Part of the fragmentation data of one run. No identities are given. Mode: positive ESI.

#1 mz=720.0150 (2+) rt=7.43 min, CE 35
ions <- data.frame(mz_array = c(104.993, 186.996, 188.000, 269.000, 270.003, 351.003, 433.007, 434.010, 515.010, 516.014, 597.014, 679.017),
  intensity_array = c(40, 67, 2, 100, 4, 8, 36, 3, 27, 3, 5, 2))

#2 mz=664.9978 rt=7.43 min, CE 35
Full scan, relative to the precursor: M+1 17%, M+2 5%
ions <- data.frame(mz_array = c(90.977, 104.993, 172.980, 186.996, 254.984, 269.000, 336.987, 351.003, 418.991, 433.006, 500.994, 515.010),
  intensity_array = c(3, 88, 7, 95, 24, 100, 3, 11, 22, 32, 4, 3))

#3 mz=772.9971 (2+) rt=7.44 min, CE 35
ions <- data.frame(mz_array = c(104.993, 128.954, 186.996, 188.000, 269.000, 270.003, 292.961, 293.964, 316.923, 351.003, 374.964, 433.007, 456.968, 515.010, 538.971, 620.975, 702.978, 784.981, 866.984),
  intensity_array = c(65, 58, 80, 2, 100, 4, 81, 3, 3, 6, 24, 22, 19, 6, 17, 10, 8, 5, 2))

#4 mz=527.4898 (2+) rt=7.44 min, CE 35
ions <- data.frame(mz_array = c(104.993, 128.954, 186.996, 188.000, 234.919, 269.000, 270.003, 292.961, 293.964, 316.922, 374.964, 375.968, 433.007, 456.968, 457.971, 538.971, 539.975, 620.975),
  intensity_array = c(64, 100, 57, 4, 2, 38, 4, 65, 5, 5, 17, 2, 2, 16, 3, 16, 4, 6))

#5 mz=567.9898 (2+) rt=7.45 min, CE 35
ions <- data.frame(mz_array = c(104.993, 128.954, 186.996, 188.000, 269.000, 270.003, 292.961, 293.965, 374.964, 433.007, 456.968, 538.971, 539.975, 620.975, 621.978, 702.978),
  intensity_array = c(88, 100, 83, 3, 60, 3, 90, 4, 23, 3, 21, 27, 3, 17, 2, 7))

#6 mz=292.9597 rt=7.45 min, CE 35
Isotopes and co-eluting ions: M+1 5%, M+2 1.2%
ions <- data.frame(mz_array = c(62.982, 128.954),
  intensity_array = c(3, 100))

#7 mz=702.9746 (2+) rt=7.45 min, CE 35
ions <- data.frame(mz_array = c(104.993, 128.954, 186.996, 269.000, 292.961, 316.922, 374.965, 398.926, 456.968, 480.929, 538.971, 620.975),
  intensity_array = c(9, 100, 9, 7, 75, 8, 28, 4, 26, 2, 17, 3))

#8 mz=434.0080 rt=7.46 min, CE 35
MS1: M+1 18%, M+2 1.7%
ions <- data.frame(mz_array = c(104.993, 105.996, 186.996, 188.000, 269.000, 270.003),
  intensity_array = c(100, 16, 57, 22, 20, 15))

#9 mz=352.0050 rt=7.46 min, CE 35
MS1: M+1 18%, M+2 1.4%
ions <- data.frame(mz_array = c(104.993, 105.996, 186.996, 188.000, 269.000, 270.003),
  intensity_array = c(100, 24, 47, 30, 5, 8))

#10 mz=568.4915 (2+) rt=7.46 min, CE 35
ions <- data.frame(mz_array = c(104.993, 105.996, 128.954, 186.996, 188.000, 269.000, 270.003, 292.961, 293.964, 316.922, 374.964, 375.968, 398.926, 433.007, 456.968, 457.971, 538.971, 539.975, 620.975, 621.978, 702.978),
  intensity_array = c(77, 2, 100, 70, 5, 47, 5, 76, 7, 6, 19, 2, 3, 2, 16, 3, 19, 4, 11, 3, 4))

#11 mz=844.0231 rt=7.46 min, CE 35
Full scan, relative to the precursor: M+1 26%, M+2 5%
ions <- data.frame(mz_array = c(104.993, 105.996, 186.996, 188.000, 269.000, 270.003, 351.003, 352.006, 433.007, 434.010, 515.010, 516.013),
  intensity_array = c(75, 6, 88, 16, 100, 30, 9, 4, 44, 31, 20, 20))

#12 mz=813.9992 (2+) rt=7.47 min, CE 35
ions <- data.frame(mz_array = c(104.993, 128.954, 186.996, 269.000, 270.003, 292.961, 293.965, 351.003, 374.964, 433.007, 434.010, 456.968, 515.010, 538.971, 620.975, 702.978, 784.982, 866.986),
  intensity_array = c(53, 47, 73, 100, 5, 71, 3, 7, 20, 29, 3, 18, 10, 14, 9, 6, 5, 3))

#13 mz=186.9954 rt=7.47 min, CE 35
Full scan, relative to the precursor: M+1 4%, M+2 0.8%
ions <- data.frame(mz_array = c(104.993),
  intensity_array = c(100))

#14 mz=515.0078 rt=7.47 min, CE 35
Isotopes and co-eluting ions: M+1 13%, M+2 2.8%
ions <- data.frame(mz_array = c(104.993, 186.996, 269.000, 351.003),
  intensity_array = c(94, 78, 100, 3))

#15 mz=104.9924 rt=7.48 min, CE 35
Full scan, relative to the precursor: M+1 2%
ions <- data.frame(mz_array = c(53.119, 64.016, 77.108, 77.424, 78.237, 100.143, 104.993),
  intensity_array = c(7, 100, 7, 8, 8, 8, 38))

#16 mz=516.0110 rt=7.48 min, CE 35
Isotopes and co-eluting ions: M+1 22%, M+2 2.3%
ions <- data.frame(mz_array = c(104.993, 105.996, 128.954, 186.996, 188.000, 269.000, 270.003, 292.961),
  intensity_array = c(100, 12, 7, 70, 20, 82, 42, 3))

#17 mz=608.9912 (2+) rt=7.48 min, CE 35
ions <- data.frame(mz_array = c(104.993, 128.954, 186.996, 188.000, 269.000, 270.003, 292.961, 293.964, 374.964, 433.007, 456.968, 538.971, 539.975, 620.975, 621.978, 702.978, 784.982),
  intensity_array = c(95, 96, 93, 4, 71, 4, 100, 4, 25, 4, 21, 24, 2, 18, 2, 11, 4))

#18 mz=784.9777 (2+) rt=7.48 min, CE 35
ions <- data.frame(mz_array = c(104.993, 128.954, 186.996, 269.000, 292.961, 316.922, 374.964, 398.926, 456.968, 480.929, 538.971, 620.975),
  intensity_array = c(10, 100, 11, 11, 91, 8, 23, 4, 28, 3, 36, 14))

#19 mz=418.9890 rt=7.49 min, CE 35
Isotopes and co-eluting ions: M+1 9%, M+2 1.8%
ions <- data.frame(mz_array = c(90.977, 104.993, 172.980, 186.996, 254.984, 269.000),
  intensity_array = c(9, 100, 11, 56, 12, 13))

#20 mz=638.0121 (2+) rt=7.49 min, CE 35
ions <- data.frame(mz_array = c(104.993, 186.996, 188.000, 269.000, 270.003, 351.003, 433.007, 434.010, 515.010, 516.013, 597.013),
  intensity_array = c(46, 71, 2, 100, 5, 8, 37, 3, 23, 2, 2))

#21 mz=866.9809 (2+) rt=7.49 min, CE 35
ions <- data.frame(mz_array = c(104.993, 128.954, 186.996, 269.000, 292.961, 316.922, 374.964, 398.926, 456.968, 480.929, 538.971, 620.975, 702.978),
  intensity_array = c(10, 94, 12, 12, 100, 6, 26, 4, 22, 2, 35, 26, 9))

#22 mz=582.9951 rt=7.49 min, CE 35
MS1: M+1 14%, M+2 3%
ions <- data.frame(mz_array = c(90.977, 104.993, 172.980, 186.996, 254.984, 269.000, 351.003, 418.991, 433.007),
  intensity_array = c(5, 100, 9, 82, 31, 93, 5, 8, 9))

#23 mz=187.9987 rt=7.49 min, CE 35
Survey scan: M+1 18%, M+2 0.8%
ions <- data.frame(mz_array = c(104.993, 105.996),
  intensity_array = c(100, 77))

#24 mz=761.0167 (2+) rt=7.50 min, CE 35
ions <- data.frame(mz_array = c(104.993, 186.996, 269.000, 351.003, 433.007, 515.010, 597.014),
  intensity_array = c(36, 72, 100, 7, 42, 30, 2))

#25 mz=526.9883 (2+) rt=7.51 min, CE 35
ions <- data.frame(mz_array = c(104.993, 128.954, 186.996, 188.000, 269.000, 270.003, 292.961, 293.964, 374.964, 433.007, 456.968, 538.971, 620.975, 702.978),
  intensity_array = c(75, 100, 73, 3, 53, 3, 79, 3, 21, 3, 20, 22, 11, 2))

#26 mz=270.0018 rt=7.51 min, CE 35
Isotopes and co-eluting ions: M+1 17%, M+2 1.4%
ions <- data.frame(mz_array = c(104.993, 105.996, 186.996, 188.000),
  intensity_array = c(100, 42, 6, 10))

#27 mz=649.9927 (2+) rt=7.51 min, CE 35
ions <- data.frame(mz_array = c(104.993, 128.954, 186.996, 187.999, 269.000, 270.003, 292.961, 293.964, 374.964, 433.007, 456.968, 538.971, 539.974, 620.975, 621.978, 702.978, 784.982),
  intensity_array = c(100, 86, 99, 3, 77, 4, 99, 4, 28, 5, 22, 21, 2, 16, 2, 11, 6))

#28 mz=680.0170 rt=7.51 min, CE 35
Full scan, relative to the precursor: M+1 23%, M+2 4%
ions <- data.frame(mz_array = c(104.993, 105.996, 186.996, 188.000, 269.000, 270.003, 351.003, 352.006, 433.007, 434.010, 515.010, 516.014),
  intensity_array = c(90, 9, 92, 20, 100, 35, 9, 6, 31, 28, 5, 5))

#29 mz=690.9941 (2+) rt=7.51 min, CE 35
ions <- data.frame(mz_array = c(104.993, 128.954, 186.996, 187.999, 269.000, 270.003, 292.961, 293.964, 351.003, 374.964, 433.006, 456.968, 515.010, 538.971, 539.974, 620.975, 702.978, 784.982, 866.985),
  intensity_array = c(96, 79, 100, 3, 89, 5, 97, 4, 3, 28, 9, 24, 2, 20, 2, 14, 11, 7, 3))

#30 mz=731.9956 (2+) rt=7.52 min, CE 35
ions <- data.frame(mz_array = c(104.993, 128.954, 186.996, 187.999, 269.000, 270.003, 292.961, 293.964, 351.003, 374.964, 433.006, 456.968, 515.010, 538.971, 620.975, 702.978, 784.981, 866.985),
  intensity_array = c(77, 65, 90, 3, 100, 5, 87, 4, 5, 24, 16, 20, 4, 20, 13, 9, 7, 2))

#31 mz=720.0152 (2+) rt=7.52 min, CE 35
ions <- data.frame(mz_array = c(104.993, 186.996, 187.999, 269.000, 270.003, 351.003, 433.006, 434.010, 515.010, 516.013, 597.013, 679.017),
  intensity_array = c(39, 67, 2, 100, 5, 8, 37, 3, 28, 3, 5, 2))

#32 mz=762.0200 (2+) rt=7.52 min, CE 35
ions <- data.frame(mz_array = c(104.993, 105.996, 186.996, 188.000, 269.000, 270.003, 351.003, 352.007, 433.007, 434.010, 515.010, 516.013),
  intensity_array = c(41, 3, 74, 15, 100, 32, 7, 3, 36, 28, 21, 23))

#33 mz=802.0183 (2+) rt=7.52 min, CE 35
ions <- data.frame(mz_array = c(104.993, 186.996, 269.000, 270.003, 351.003, 433.007, 434.010, 515.010, 516.013, 597.014, 679.017),
  intensity_array = c(32, 61, 100, 5, 9, 40, 3, 31, 3, 7, 4))

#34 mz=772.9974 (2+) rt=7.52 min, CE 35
ions <- data.frame(mz_array = c(104.993, 128.954, 186.996, 187.999, 269.000, 270.003, 292.961, 293.964, 316.922, 351.003, 374.964, 433.006, 456.968, 515.010, 538.971, 620.975, 702.978, 784.981, 866.983),
  intensity_array = c(63, 56, 78, 2, 100, 5, 77, 3, 2, 6, 21, 23, 19, 6, 16, 10, 7, 5, 2))

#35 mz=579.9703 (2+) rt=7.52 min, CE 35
ions <- data.frame(mz_array = c(104.993, 128.954, 186.996, 234.919, 269.000, 292.961, 316.922, 317.926, 374.964, 398.926, 456.968, 480.929, 538.971, 562.932, 620.975, 644.936, 702.976, 726.939),
  intensity_array = c(50, 100, 51, 18, 30, 39, 61, 2, 8, 26, 5, 17, 7, 12, 5, 12, 2, 6))

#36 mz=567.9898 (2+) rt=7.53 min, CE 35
ions <- data.frame(mz_array = c(104.993, 128.954, 186.996, 187.999, 269.000, 270.003, 292.961, 293.964, 374.964, 433.007, 456.968, 538.971, 539.975, 620.975, 702.978),
  intensity_array = c(86, 100, 83, 3, 58, 3, 86, 4, 23, 3, 20, 26, 3, 16, 6))

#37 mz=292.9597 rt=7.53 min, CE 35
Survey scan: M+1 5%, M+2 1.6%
ions <- data.frame(mz_array = c(62.982, 128.954),
  intensity_array = c(3, 100))

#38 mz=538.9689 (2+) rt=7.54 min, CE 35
ions <- data.frame(mz_array = c(104.993, 128.954, 186.996, 292.961, 316.922, 374.964, 456.968),
  intensity_array = c(3, 100, 2, 63, 4, 11, 3))

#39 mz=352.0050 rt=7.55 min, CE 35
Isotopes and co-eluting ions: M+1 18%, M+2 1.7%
ions <- data.frame(mz_array = c(104.993, 105.996, 186.996, 188.000, 268.999, 270.003),
  intensity_array = c(100, 23, 46, 31, 5, 7))

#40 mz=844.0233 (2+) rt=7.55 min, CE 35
ions <- data.frame(mz_array = c(104.993, 105.996, 186.996, 187.999, 269.000, 270.003, 351.003, 352.006, 433.006, 434.010, 515.010, 516.013, 597.014, 598.017),
  intensity_array = c(34, 3, 70, 13, 100, 32, 8, 3, 33, 23, 31, 34, 3, 5))

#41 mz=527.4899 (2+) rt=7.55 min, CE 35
ions <- data.frame(mz_array = c(104.993, 128.954, 186.996, 188.000, 234.919, 269.000, 270.003, 292.961, 293.964, 316.922, 374.964, 398.926, 456.968, 457.971, 480.929, 538.971, 539.975, 620.974),
  intensity_array = c(60, 100, 55, 4, 3, 35, 4, 63, 5, 7, 17, 2, 15, 2, 2, 14, 3, 6))

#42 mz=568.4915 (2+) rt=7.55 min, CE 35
ions <- data.frame(mz_array = c(104.993, 105.996, 128.954, 186.996, 187.999, 234.919, 269.000, 270.003, 292.961, 293.964, 316.922, 374.964, 375.968, 398.926, 433.007, 456.968, 457.971, 480.929, 538.971, 539.975, 620.975, 621.978, 644.936, 702.978),
  intensity_array = c(74, 2, 100, 65, 4, 3, 47, 4, 70, 6, 10, 19, 2, 4, 2, 16, 3, 2, 17, 4, 11, 3, 2, 4))

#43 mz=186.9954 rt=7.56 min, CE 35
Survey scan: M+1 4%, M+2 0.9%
ions <- data.frame(mz_array = c(104.993),
  intensity_array = c(100))

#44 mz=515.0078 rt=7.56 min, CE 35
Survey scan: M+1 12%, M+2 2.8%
ions <- data.frame(mz_array = c(104.993, 186.996, 269.000, 351.003),
  intensity_array = c(91, 75, 100, 3))

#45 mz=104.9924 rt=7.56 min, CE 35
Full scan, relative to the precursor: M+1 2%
ions <- data.frame(mz_array = c(57.923, 62.982, 64.016, 91.894, 94.901, 104.993),
  intensity_array = c(13, 17, 100, 11, 11, 56))

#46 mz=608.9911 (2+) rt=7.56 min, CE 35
ions <- data.frame(mz_array = c(104.993, 128.954, 186.996, 187.999, 234.919, 268.999, 270.003, 292.961, 293.964, 316.922, 374.964, 398.925, 433.007, 456.967, 538.971, 539.975, 620.974, 621.977, 702.978, 784.983),
  intensity_array = c(94, 100, 90, 3, 4, 66, 3, 97, 4, 8, 26, 2, 4, 21, 24, 2, 17, 3, 11, 3))

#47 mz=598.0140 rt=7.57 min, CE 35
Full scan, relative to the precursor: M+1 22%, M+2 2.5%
ions <- data.frame(mz_array = c(104.993, 105.996, 128.954, 186.996, 187.999, 269.000, 270.003, 292.961, 351.003, 352.006, 433.006, 434.010),
  intensity_array = c(100, 11, 7, 81, 20, 96, 40, 3, 6, 4, 10, 10))

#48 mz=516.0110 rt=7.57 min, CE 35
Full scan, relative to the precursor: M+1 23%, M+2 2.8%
ions <- data.frame(mz_array = c(104.993, 105.996, 128.954, 186.996, 188.000, 269.000, 270.003, 292.961, 351.003),
  intensity_array = c(100, 12, 21, 71, 20, 81, 42, 7, 2))

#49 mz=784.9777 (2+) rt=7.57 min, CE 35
ions <- data.frame(mz_array = c(104.993, 128.954, 186.996, 269.000, 292.961, 316.922, 374.964, 398.925, 456.968, 538.971, 620.975),
  intensity_array = c(7, 100, 7, 7, 92, 5, 23, 3, 28, 36, 16))

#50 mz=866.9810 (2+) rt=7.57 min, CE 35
ions <- data.frame(mz_array = c(104.993, 128.954, 186.996, 269.000, 292.961, 316.922, 374.964, 398.926, 456.968, 538.971, 620.975, 702.978),
  intensity_array = c(6, 94, 6, 7, 100, 3, 26, 2, 25, 38, 30, 11))

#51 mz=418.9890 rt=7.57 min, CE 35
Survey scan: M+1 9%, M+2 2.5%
ions <- data.frame(mz_array = c(71.086, 90.977, 104.993, 149.024, 172.980, 186.996, 254.984, 269.000),
  intensity_array = c(3, 9, 100, 3, 13, 60, 12, 17))

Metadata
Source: Vibrio cholerae
MS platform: Thermo Fusion Orbitrap
Material: bacterial cells
Strain: N16961 background
Method: hilic pos
This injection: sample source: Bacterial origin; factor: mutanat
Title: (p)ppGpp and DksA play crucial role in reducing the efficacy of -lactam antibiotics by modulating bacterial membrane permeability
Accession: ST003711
